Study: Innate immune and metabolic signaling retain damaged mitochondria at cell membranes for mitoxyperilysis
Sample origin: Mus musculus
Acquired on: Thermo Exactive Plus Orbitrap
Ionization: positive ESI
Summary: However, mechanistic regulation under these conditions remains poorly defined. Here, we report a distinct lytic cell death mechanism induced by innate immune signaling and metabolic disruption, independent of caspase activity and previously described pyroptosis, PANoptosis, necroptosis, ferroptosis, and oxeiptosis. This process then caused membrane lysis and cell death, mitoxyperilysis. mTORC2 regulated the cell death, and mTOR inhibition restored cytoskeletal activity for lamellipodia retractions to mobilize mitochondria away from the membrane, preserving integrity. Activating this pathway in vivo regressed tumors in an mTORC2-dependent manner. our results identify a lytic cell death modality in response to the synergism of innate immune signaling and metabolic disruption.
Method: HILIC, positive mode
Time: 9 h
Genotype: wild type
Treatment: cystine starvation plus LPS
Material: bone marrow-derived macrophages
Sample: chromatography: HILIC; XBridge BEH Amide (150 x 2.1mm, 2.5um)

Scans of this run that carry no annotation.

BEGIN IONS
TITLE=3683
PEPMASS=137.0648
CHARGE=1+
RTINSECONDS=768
94.040 18
110.035 28
119.035 23
120.038 15
137.065 999
END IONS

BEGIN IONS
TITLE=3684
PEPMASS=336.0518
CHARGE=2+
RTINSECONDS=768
57.070 458
58.065 782
71.037 999
72.153 471
84.131 417
88.995 588
116.485 496
123.117 675
127.073 724
129.824 538
134.965 446
137.401 462
161.087 471
168.100 576
202.108 457
224.162 963
242.284 892
243.128 561
END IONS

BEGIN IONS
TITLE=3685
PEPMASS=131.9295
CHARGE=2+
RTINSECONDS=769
62.929 716
88.004 72
90.903 999
97.009 56
108.914 182
121.966 567
126.924 57
131.930 115
149.940 192
END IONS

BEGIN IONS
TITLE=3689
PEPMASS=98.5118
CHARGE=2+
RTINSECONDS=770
57.045 76
72.937 103
77.999 71
87.004 999
90.948 90
96.009 259
108.958 85
113.964 612
131.974 233
END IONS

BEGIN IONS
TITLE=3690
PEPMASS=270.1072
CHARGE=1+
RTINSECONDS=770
136.062 999
137.059 109
137.065 324
138.062 97
138.068 120
END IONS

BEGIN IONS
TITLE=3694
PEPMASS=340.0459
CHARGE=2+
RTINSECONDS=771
73.034 48
112.050 999
113.047 64
113.054 379
114.066 564
115.063 52
115.069 247
190.061 107
191.064 140
209.075 76
227.085 50
END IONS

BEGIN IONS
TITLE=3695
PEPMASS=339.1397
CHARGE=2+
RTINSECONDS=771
112.050 999
114.066 627
190.061 211
208.071 62
226.082 46
END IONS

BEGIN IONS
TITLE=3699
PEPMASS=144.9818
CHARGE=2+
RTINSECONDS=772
62.929 172
103.955 58
121.966 999
END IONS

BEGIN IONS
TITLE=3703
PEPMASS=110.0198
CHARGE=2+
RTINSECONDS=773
77.999 131
87.004 999
96.009 129
113.964 238
131.974 123
END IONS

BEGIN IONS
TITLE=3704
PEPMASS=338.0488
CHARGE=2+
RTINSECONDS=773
58.065 606
67.089 428
71.037 999
96.995 946
97.064 438
119.296 501
155.089 600
155.827 491
160.043 815
169.291 494
175.266 457
182.081 935
183.084 719
217.785 500
220.704 448
256.264 785
282.024 433
296.953 489
END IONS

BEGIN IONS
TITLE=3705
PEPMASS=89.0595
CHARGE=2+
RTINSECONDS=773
55.935 76
72.937 310
74.998 192
75.496 156
77.999 86
84.003 68
84.501 47
86.505 41
87.004 999
89.060 161
90.948 412
96.009 140
99.948 82
108.958 260
END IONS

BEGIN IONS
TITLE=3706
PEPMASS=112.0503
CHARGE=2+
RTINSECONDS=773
69.045 38
70.942 12
70.958 18
88.968 6
89.002 20
94.040 12
95.024 98
98.007 23
112.050 999
117.959 7
END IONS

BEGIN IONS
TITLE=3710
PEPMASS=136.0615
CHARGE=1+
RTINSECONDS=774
119.035 15
136.062 999
END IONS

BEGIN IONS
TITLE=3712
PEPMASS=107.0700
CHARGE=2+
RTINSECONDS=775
63.044 53
64.927 73
65.941 40
89.060 999
91.054 43
107.070 40
END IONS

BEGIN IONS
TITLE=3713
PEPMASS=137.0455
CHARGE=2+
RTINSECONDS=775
94.040 11
110.035 17
119.035 10
137.046 999
END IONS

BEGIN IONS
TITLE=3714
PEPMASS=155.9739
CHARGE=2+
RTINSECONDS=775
70.958 270
72.937 84
88.968 131
90.948 71
111.984 327
129.995 91
132.958 744
150.969 999
155.974 80
173.985 55
END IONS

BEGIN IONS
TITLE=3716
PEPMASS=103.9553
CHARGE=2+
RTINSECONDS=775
62.929 999
121.966 132
END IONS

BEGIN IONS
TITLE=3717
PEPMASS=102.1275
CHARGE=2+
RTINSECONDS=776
53.003 13
57.070 23
58.065 39
60.081 310
74.096 57
84.081 13
102.128 999
END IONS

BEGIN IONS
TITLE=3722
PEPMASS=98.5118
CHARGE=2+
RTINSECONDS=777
57.045 61
72.937 99
77.999 87
87.004 999
90.948 70
96.009 239
108.958 70
113.964 694
131.974 180
END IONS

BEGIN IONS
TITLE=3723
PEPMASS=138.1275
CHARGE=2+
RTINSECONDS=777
56.050 51
67.054 6
69.070 16
70.065 33
82.065 13
96.081 24
96.896 9
107.085 43
108.080 7
109.101 49
110.096 8
123.104 5
138.128 999
END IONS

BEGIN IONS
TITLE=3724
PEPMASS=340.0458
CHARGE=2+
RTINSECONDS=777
57.034 72
57.070 199
69.070 221
70.073 72
71.037 124
71.086 106
73.034 70
81.070 83
83.085 207
95.085 232
97.101 119
110.104 82
112.050 999
113.054 453
114.066 533
115.070 254
190.061 82
191.065 101
END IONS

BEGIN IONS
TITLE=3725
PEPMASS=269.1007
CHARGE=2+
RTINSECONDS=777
136.062 999
137.059 310
137.065 955
END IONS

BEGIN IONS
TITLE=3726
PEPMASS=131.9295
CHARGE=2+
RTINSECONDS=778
62.929 664
88.004 50
90.903 999
97.009 46
108.914 164
121.966 570
126.924 41
131.930 112
149.940 179
END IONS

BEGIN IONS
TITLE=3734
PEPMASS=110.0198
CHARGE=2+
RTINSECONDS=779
77.999 123
87.004 999
96.009 134
113.964 256
131.974 114
END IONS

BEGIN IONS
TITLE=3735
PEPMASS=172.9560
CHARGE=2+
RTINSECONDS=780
90.903 410
108.914 96
131.930 477
149.940 999
167.951 65
END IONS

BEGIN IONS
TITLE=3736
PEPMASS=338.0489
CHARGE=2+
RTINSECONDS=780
58.065 419
69.070 246
71.037 999
83.049 380
96.995 518
120.439 248
123.117 254
131.206 240
154.086 343
160.043 331
182.081 539
183.084 543
256.263 482
268.372 252
287.629 238
313.409 251
357.554 279
363.352 252
END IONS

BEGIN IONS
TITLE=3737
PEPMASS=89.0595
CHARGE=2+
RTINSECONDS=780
55.935 78
71.940 41
72.937 378
74.998 166
75.496 173
77.999 88
84.003 63
84.501 79
86.506 76
87.004 999
89.060 133
90.948 370
96.009 170
99.948 80
108.958 242
END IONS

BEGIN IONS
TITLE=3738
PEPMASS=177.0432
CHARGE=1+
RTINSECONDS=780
59.049 44
94.899 73
94.901 69
112.909 47
116.972 91
118.967 61
135.926 569
153.937 999
171.947 105
END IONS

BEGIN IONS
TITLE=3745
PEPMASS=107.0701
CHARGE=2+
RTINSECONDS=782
63.044 132
89.060 999
END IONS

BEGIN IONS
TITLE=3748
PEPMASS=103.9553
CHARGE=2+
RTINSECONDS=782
62.929 999
121.966 132
END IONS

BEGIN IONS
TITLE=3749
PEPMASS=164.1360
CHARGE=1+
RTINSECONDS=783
57.070 51
58.073 53
72.937 237
90.948 167
99.948 55
113.964 999
131.974 382
END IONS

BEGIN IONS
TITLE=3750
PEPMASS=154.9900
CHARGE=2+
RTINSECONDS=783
72.937 492
90.948 428
108.958 68
113.964 999
131.961 151
131.974 486
149.972 204
END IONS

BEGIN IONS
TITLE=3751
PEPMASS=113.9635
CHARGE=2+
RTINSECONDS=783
72.937 999
86.071 204
90.948 769
108.958 108
113.964 125
131.974 52
END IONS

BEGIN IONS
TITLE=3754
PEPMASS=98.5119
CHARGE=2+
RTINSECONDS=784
57.045 67
72.937 88
77.999 163
87.004 999
90.948 107
96.009 152
113.964 653
131.974 209
END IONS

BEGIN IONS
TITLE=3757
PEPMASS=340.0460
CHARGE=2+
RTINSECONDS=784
69.070 473
71.037 608
71.085 304
72.673 306
73.034 612
73.596 279
81.070 459
83.086 496
95.086 653
97.101 999
161.129 283
165.173 276
179.040 300
208.232 296
260.234 280
278.301 275
335.380 288
343.047 285
END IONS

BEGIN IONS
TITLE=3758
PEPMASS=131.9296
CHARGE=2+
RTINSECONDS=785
62.929 782
88.004 69
90.903 999
97.009 42
108.914 183
121.966 640
126.924 53
131.930 107
149.940 200
END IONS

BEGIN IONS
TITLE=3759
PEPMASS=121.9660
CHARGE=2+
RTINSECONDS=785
56.050 171
57.034 79
62.929 731
80.940 34
103.955 36
104.070 327
105.070 53
121.966 999
END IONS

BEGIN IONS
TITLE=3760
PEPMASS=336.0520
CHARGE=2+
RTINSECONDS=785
58.065 329
71.037 310
81.070 203
84.081 188
102.091 999
123.117 585
131.844 155
140.143 190
145.050 190
148.249 145
151.244 156
160.170 155
202.107 732
210.715 153
273.605 157
277.734 188
279.873 180
285.165 162
END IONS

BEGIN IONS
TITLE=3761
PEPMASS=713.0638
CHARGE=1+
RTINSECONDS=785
71.037 160
73.034 61
88.064 67
177.043 809
179.040 999
181.037 167
283.049 77
285.046 154
287.043 96
338.049 59
END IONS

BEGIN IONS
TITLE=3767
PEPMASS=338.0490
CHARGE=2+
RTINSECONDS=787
58.065 999
71.037 905
81.070 340
96.995 856
102.091 261
123.117 303
134.332 185
152.121 186
154.086 396
155.090 302
179.041 245
179.865 202
182.081 734
183.085 864
218.139 220
256.264 269
269.614 213
275.731 199
END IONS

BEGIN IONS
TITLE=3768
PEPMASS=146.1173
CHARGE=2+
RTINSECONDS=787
60.081 75
87.044 999
121.966 117
122.969 104
146.117 231
END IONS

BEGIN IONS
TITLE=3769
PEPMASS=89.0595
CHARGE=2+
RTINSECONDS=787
55.935 78
71.940 45
72.937 322
74.998 158
75.496 189
77.999 120
84.003 59
84.501 63
86.505 71
87.004 999
89.060 136
90.948 380
96.009 129
99.948 89
108.958 234
END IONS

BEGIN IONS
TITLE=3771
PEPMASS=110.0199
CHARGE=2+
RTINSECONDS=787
77.999 136
87.004 999
96.009 131
113.964 263
131.974 133
END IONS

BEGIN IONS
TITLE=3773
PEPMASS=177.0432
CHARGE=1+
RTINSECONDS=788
94.899 124
94.901 52
112.910 51
116.972 45
118.967 107
135.926 508
153.937 999
171.947 106
END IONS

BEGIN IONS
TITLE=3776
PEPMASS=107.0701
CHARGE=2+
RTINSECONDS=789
63.044 63
64.927 118
89.060 999
END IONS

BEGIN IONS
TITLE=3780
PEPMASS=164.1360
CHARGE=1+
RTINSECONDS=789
72.937 225
90.948 169
99.948 55
113.964 999
131.974 410
END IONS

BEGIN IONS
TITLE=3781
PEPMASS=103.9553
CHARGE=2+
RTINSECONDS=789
62.929 999
121.966 152
END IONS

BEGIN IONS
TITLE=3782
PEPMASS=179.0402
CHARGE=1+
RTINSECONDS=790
96.896 300
118.967 67
120.965 40
134.036 41
137.082 48
137.923 704
151.039 54
155.933 999
173.944 120
END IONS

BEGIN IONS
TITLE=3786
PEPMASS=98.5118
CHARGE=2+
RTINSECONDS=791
57.045 61
72.937 138
75.496 61
77.999 102
87.004 999
90.948 116
96.009 185
108.958 76
113.964 750
131.974 269
END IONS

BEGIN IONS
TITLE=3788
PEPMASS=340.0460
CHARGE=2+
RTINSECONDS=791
58.477 465
67.054 475
69.070 882
71.037 999
81.070 563
83.085 535
91.604 423
95.085 676
179.040 599
191.075 422
255.934 480
261.929 422
276.399 504
278.074 457
288.473 556
317.734 541
350.303 450
351.144 477
END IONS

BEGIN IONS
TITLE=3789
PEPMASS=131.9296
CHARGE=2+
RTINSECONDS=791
62.929 824
88.004 75
90.903 999
97.009 52
108.914 198
121.966 651
126.924 57
131.930 112
149.940 193
END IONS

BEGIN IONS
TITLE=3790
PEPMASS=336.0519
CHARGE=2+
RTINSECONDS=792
54.948 265
58.065 508
71.037 548
74.840 237
94.974 263
95.078 237
102.091 470
113.016 243
123.117 999
134.577 292
163.978 294
222.668 276
227.304 278
230.045 256
248.285 270
294.970 310
310.221 263
340.353 375
END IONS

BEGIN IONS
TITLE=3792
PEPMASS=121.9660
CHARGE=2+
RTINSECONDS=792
56.050 222
57.034 89
62.929 742
80.939 48
103.955 42
104.070 378
121.966 999
END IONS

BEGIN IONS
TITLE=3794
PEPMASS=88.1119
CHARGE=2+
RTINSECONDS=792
53.002 51
70.065 254
70.942 24
72.998 31
86.006 78
88.112 999
95.012 20
106.963 20
END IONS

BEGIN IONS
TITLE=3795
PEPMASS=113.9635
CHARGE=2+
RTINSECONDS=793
72.937 999
86.071 75
90.948 815
108.958 120
113.964 144
131.974 54
END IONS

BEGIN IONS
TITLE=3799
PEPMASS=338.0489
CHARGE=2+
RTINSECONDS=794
58.065 196
71.037 999
73.034 222
83.049 198
83.085 170
96.995 238
102.091 360
123.117 224
154.086 214
155.089 259
169.693 168
182.081 836
183.084 738
223.391 168
223.865 188
256.263 372
280.691 165
280.803 164
END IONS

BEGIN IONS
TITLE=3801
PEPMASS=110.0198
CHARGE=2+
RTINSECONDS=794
77.999 84
87.004 999
96.009 190
113.964 233
131.974 131
END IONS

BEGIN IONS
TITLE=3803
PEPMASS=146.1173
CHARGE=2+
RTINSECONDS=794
60.081 68
62.929 80
87.044 999
121.966 275
122.969 206
146.117 218
END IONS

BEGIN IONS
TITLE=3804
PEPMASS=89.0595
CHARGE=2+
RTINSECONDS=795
55.935 72
72.937 330
74.998 224
75.496 170
77.999 104
84.003 94
84.501 62
86.506 58
87.004 999
89.060 203
90.948 378
96.009 150
99.948 78
108.958 263
END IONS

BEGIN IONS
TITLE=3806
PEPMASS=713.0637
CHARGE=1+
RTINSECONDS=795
71.037 160
73.034 81
88.063 79
177.043 899
179.040 999
181.037 193
283.050 90
285.046 149
287.043 74
338.049 58
340.047 45
END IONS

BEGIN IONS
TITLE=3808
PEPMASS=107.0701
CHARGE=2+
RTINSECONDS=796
63.044 56
79.054 49
89.060 999
END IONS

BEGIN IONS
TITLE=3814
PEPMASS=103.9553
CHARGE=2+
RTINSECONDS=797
62.929 999
121.966 149
END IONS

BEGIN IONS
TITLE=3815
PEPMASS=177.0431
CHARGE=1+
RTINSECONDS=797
94.899 119
94.901 63
112.910 49
116.972 101
118.967 99
135.926 535
149.023 45
153.937 999
171.947 86
END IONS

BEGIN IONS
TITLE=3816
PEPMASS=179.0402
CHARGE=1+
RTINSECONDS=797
96.896 152
114.907 69
118.967 122
137.923 516
151.039 197
155.933 999
161.096 53
173.944 117
END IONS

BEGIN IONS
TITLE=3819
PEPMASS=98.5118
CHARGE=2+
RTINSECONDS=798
57.045 66
72.937 95
77.999 110
81.070 46
87.004 999
90.948 103
96.009 233
113.964 615
131.974 240
END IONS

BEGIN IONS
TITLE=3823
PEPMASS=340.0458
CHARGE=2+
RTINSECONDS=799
59.061 999
69.070 218
71.037 825
72.348 195
73.034 431
80.456 195
80.502 223
85.134 205
137.144 186
152.590 205
163.305 199
175.141 189
179.040 282
196.481 213
275.496 197
289.236 206
302.499 214
331.641 215
END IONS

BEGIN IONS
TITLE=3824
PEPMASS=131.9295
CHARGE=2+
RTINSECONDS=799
59.049 53
62.929 819
88.004 78
90.903 999
97.009 47
101.060 208
108.914 189
121.966 691
126.924 55
131.930 115
149.940 192
END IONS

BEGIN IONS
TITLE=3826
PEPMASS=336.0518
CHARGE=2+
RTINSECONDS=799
51.920 461
58.065 662
60.790 547
62.010 478
71.037 999
90.726 466
92.315 662
96.379 527
97.270 471
104.246 464
130.843 516
144.081 644
185.878 679
202.107 630
277.749 571
293.476 607
356.717 652
357.139 743
END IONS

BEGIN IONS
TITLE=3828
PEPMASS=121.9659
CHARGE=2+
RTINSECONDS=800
56.050 161
57.034 60
62.929 813
103.955 41
104.070 281
105.070 37
107.073 131
121.966 999
END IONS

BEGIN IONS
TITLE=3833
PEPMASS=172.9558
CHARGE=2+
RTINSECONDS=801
58.065 413
59.068 240
90.903 561
97.084 47
108.914 85
131.930 830
149.940 999
155.145 45
156.129 97
END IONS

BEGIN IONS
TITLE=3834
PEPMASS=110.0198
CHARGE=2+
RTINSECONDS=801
77.999 82
87.004 999
96.009 181
113.964 242
131.974 128
END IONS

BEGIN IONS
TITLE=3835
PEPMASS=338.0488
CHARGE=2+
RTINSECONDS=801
58.065 220
71.037 999
75.033 221
85.739 218
89.901 213
102.091 198
123.159 222
151.408 205
155.089 314
164.906 218
165.830 219
177.044 261
182.081 367
183.085 569
193.586 224
201.575 237
213.963 222
256.263 810
END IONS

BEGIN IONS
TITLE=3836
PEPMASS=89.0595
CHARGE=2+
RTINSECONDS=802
55.935 60
71.940 48
72.937 335
74.998 183
75.496 178
77.999 99
84.003 76
84.501 74
86.506 75
87.004 999
89.060 167
90.948 350
96.009 236
99.948 92
108.958 263
END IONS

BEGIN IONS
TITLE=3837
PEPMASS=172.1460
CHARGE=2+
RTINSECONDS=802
55.055 57
56.058 40
58.065 999
59.069 476
96.081 101
97.084 155
113.107 40
114.091 41
114.111 75
115.095 43
154.142 120
155.126 318
END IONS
